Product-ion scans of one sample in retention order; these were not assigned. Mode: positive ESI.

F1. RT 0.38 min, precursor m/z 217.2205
110.982 61 / 116.069 70 / 128.989 89 / 132.042 59 / 132.099 95 / 133.110 84 / 142.050 89 / 148.060 62 / 153.092 62 / 169.044 28 / 172.061 57 / 174.988 52 / 191.096 87 / 198.021 77 / 199.131 100 / 201.084 64 / 201.113 56 / 207.033 85 / 215.142 51

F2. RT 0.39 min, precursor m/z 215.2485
100.989 71 / 110.076 57 / 113.965 52 / 116.070 100 / 130.076 51 / 132.097 43 / 132.118 40 / 135.149 40 / 137.036 45 / 141.003 40 / 157.079 45 / 168.034 75 / 171.873 38 / 179.953 6 / 197.151 32 / 208.134 43 / 213.092 45 / 213.137 37

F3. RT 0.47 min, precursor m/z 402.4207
117.157 5 / 120.082 29 / 129.021 31 / 187.022 32 / 195.061 31 / 200.098 19 / 213.034 39 / 228.117 100 / 280.696 31 / 286.048 36 / 345.061 31 / 348.986 24 / 357.114 31 / 358.669 41 / 369.344 25 / 387.187 7 / 391.698 43

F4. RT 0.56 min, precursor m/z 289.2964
113.070 73 / 115.153 12 / 120.132 8 / 132.087 31 / 160.062 42 / 161.070 23 / 165.052 44 / 170.061 27 / 175.027 27 / 193.178 40 / 205.030 27 / 210.142 53 / 228.118 100 / 229.062 23 / 229.125 37 / 230.117 18 / 254.218 33 / 257.132 31 / 266.160 42 / 267.164 26 / 270.174 39 / 271.838 4 / 272.160 42 / 273.159 20 / 273.208 34 / 274.051 24 / 274.100 26

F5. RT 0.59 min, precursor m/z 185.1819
97.966 37 / 109.065 42 / 114.954 58 / 128.950 41 / 130.066 54 / 139.962 60 / 141.955 100 / 143.068 43 / 145.950 35 / 146.051 42 / 151.076 37 / 155.067 41 / 165.000 45 / 165.922 15 / 170.121 45 / 174.908 31 / 183.150 54

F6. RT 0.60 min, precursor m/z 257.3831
109.104 37 / 128.032 61 / 149.014 30 / 156.823 56 / 157.040 39 / 168.996 13 / 195.105 64 / 199.104 32 / 213.750 49 / 220.006 41 / 234.861 48 / 236.924 47 / 237.209 41 / 239.064 40 / 239.145 100 / 239.913 55 / 255.097 46

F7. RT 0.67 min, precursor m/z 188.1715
76.100 18 / 99.021 18 / 99.989 16 / 110.976 14 / 113.059 20 / 118.063 52 / 120.840 14 / 128.949 12 / 129.046 21 / 130.047 17 / 132.043 19 / 135.984 18 / 142.059 12 / 143.072 40 / 143.122 25 / 144.081 17 / 144.989 14 / 146.059 100 / 147.953 10 / 148.943 16 / 148.969 15 / 149.954 22 / 154.917 11 / 156.038 22 / 161.967 16 / 168.959 16 / 170.974 13 / 171.063 19

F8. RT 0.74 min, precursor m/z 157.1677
93.046 49 / 95.024 59 / 97.064 15 / 109.111 66 / 110.068 100 / 112.954 47 / 114.061 51 / 127.066 56 / 128.953 38 / 138.999 67 / 139.038 53 / 141.958 69 / 155.032 67 / 155.067 44

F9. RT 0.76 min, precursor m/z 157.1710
97.069 50 / 106.984 73 / 110.071 53 / 110.150 22 / 111.113 35 / 112.027 24 / 113.038 23 / 114.970 42 / 130.159 27 / 130.998 51 / 138.092 38 / 139.034 45 / 139.114 57 / 140.948 34 / 141.090 47 / 141.963 100 / 146.056 70 / 155.031 49

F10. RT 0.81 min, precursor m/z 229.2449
94.068 54 / 108.089 39 / 109.101 45 / 116.071 49 / 117.072 35 / 118.087 82 / 128.952 45 / 137.019 35 / 142.120 55 / 146.964 38 / 155.116 38 / 157.826 39 / 158.958 28 / 163.934 41 / 175.098 31 / 181.008 49 / 181.950 44 / 183.111 100 / 186.951 36 / 186.972 27 / 186.991 72 / 187.165 38 / 187.953 35 / 189.958 40 / 191.183 37 / 209.153 39 / 211.108 38 / 227.122 84

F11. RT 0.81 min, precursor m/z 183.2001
97.969 81 / 103.044 83 / 116.060 100 / 116.971 87 / 125.066 56 / 126.094 76 / 126.963 80 / 140.955 76 / 141.957 81 / 142.932 24 / 159.968 87 / 165.087 81 / 166.088 59 / 167.067 91 / 181.080 83

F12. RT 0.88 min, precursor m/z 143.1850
95.086 50 / 96.084 56 / 107.086 68 / 125.093 100 / 125.985 61 / 130.078 49 / 141.090 11

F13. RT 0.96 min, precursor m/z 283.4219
115.072 72 / 125.126 52 / 148.990 57 / 152.903 55 / 157.112 72 / 167.146 64 / 219.127 100 / 219.216 65 / 223.095 54 / 225.076 48 / 225.915 45 / 237.220 43 / 241.042 54 / 241.094 10 / 241.119 54 / 243.228 41 / 247.166 78 / 257.105 49 / 261.048 51 / 262.255 32 / 265.249 77

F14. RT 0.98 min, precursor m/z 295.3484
93.040 8 / 110.011 39 / 132.066 22 / 155.103 24 / 160.131 16 / 207.131 22 / 217.155 22 / 219.112 31 / 234.949 24 / 239.229 44 / 247.091 28 / 249.260 31 / 251.180 28 / 256.264 31 / 257.239 21 / 276.184 36 / 277.114 36 / 277.704 13 / 277.744 11 / 278.165 17 / 278.220 32 / 279.078 9 / 279.181 28 / 293.132 28 / 293.243 100

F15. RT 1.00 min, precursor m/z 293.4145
98.986 41 / 136.082 47 / 160.129 100 / 172.904 41 / 183.026 34 / 202.007 48 / 204.028 32 / 219.109 4 / 226.026 25 / 233.074 29 / 245.041 27 / 273.217 24 / 275.065 41

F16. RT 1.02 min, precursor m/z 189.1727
99.080 41 / 115.055 87 / 116.065 45 / 117.053 31 / 117.073 54 / 118.064 82 / 119.975 40 / 142.064 45 / 143.078 42 / 144.077 100 / 144.130 6 / 146.063 84 / 147.059 40 / 149.963 17 / 155.065 39 / 168.973 48 / 170.061 32

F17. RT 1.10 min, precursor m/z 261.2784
131.004 50 / 132.102 44 / 133.089 34 / 145.061 29 / 155.109 33 / 169.012 37 / 180.931 33 / 189.920 48 / 199.057 44 / 216.021 32 / 244.122 100 / 245.091 29

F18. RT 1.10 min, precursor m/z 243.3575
112.026 45 / 124.117 33 / 126.943 4 / 129.091 31 / 146.979 29 / 158.984 29 / 170.969 21 / 177.951 36 / 181.110 39 / 183.062 30 / 183.097 100 / 184.100 19 / 189.961 39 / 197.005 23 / 199.010 25 / 224.102 33 / 227.085 10 / 227.174 24 / 229.116 30 / 241.164 42

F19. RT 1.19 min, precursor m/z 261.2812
83.893 16 / 129.051 12 / 130.032 21 / 130.050 23 / 132.101 100 / 133.101 21 / 151.009 18 / 160.086 18 / 169.076 22 / 171.079 22 / 174.990 14 / 175.010 23 / 185.061 13 / 188.042 32 / 190.124 16 / 197.107 20 / 198.055 14 / 198.109 15 / 201.012 23 / 212.098 17 / 236.994 21 / 243.135 13 / 244.120 17 / 244.987 16 / 245.087 24 / 245.115 15 / 252.083 19 / 257.249 24

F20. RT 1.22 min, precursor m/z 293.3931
86.041 27 / 119.084 31 / 137.095 36 / 140.105 39 / 143.127 30 / 160.134 100 / 166.078 34 / 183.102 35 / 231.110 35 / 245.034 42 / 247.107 45 / 251.120 28 / 273.233 21 / 275.197 19 / 277.993 27

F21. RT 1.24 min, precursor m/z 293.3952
98.097 100 / 119.976 58 / 129.006 43 / 134.042 73 / 160.056 67 / 160.133 75 / 183.090 75 / 188.149 73 / 215.058 68 / 216.882 73 / 232.919 47 / 233.143 67 / 235.138 50 / 245.087 77 / 246.016 80 / 251.095 55 / 255.258 45 / 273.206 22 / 275.147 22 / 283.259 70 / 291.231 27

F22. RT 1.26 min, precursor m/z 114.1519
96.081 100 / 103.952 44 / 110.999 35

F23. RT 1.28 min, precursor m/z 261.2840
99.047 28 / 116.955 22 / 120.105 18 / 130.048 11 / 132.099 100 / 143.115 8 / 149.013 18 / 159.103 22 / 169.016 22 / 169.083 21 / 183.133 19 / 198.111 28 / 199.761 8 / 203.065 27 / 215.134 24 / 223.056 18 / 227.056 18 / 227.110 18 / 227.170 21 / 243.029 29 / 243.134 25 / 244.118 39 / 245.077 21 / 245.119 19 / 259.145 6

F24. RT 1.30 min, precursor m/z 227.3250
127.076 100 / 128.092 79 / 128.949 52 / 131.105 57 / 138.094 88 / 167.071 73 / 177.928 73 / 183.109 79 / 185.996 84 / 191.176 68 / 207.048 62 / 209.014 79 / 211.102 89 / 221.007 68 / 225.104 59

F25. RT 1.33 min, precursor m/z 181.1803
97.968 45 / 101.957 14 / 113.962 18 / 121.029 15 / 124.018 21 / 124.995 24 / 125.059 39 / 128.959 19 / 137.032 20 / 137.058 21 / 139.964 12 / 140.957 15 / 141.958 100 / 142.088 10 / 143.105 20 / 148.056 16 / 148.087 18 / 153.127 12 / 155.066 18 / 158.938 19 / 161.982 15 / 165.084 16 / 168.957 14 / 169.024 28 / 179.066 12

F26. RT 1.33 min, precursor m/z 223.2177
113.031 52 / 123.115 64 / 158.965 79 / 163.121 62 / 179.013 52 / 179.063 68 / 179.900 86 / 187.124 100 / 191.075 88 / 207.044 52 / 219.024 88 / 221.111 66

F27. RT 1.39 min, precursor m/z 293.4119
126.933 36 / 160.132 100 / 163.101 18 / 183.099 35 / 195.065 45 / 201.057 52 / 203.985 38 / 233.086 42 / 233.150 64 / 248.074 65 / 250.780 47 / 273.062 47 / 277.114 55 / 291.086 60 / 291.215 49

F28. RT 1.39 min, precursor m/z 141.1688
103.948 88 / 121.969 100 / 122.866 56 / 125.095 58 / 139.055 94 / 139.106 94

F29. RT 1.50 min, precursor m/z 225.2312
113.962 32 / 121.025 41 / 141.958 36 / 142.979 47 / 145.940 36 / 154.992 44 / 157.991 27 / 161.939 31 / 163.035 37 / 165.020 48 / 165.158 13 / 182.960 43 / 195.126 50 / 199.011 41 / 216.127 63 / 223.089 100

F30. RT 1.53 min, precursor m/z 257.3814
97.063 76 / 97.102 78 / 126.098 78 / 131.007 96 / 215.210 100 / 223.042 62 / 223.092 60 / 238.218 16 / 255.131 64

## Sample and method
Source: Homo sapiens
Instrument: maXis
Study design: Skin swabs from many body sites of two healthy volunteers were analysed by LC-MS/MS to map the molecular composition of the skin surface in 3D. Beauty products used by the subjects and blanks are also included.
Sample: material: skin swab; method: electrospray ionization (positive), C18 reverse phase, maXis Impact; extract: ethanol-water (1:1); clinical group: healthy
Study: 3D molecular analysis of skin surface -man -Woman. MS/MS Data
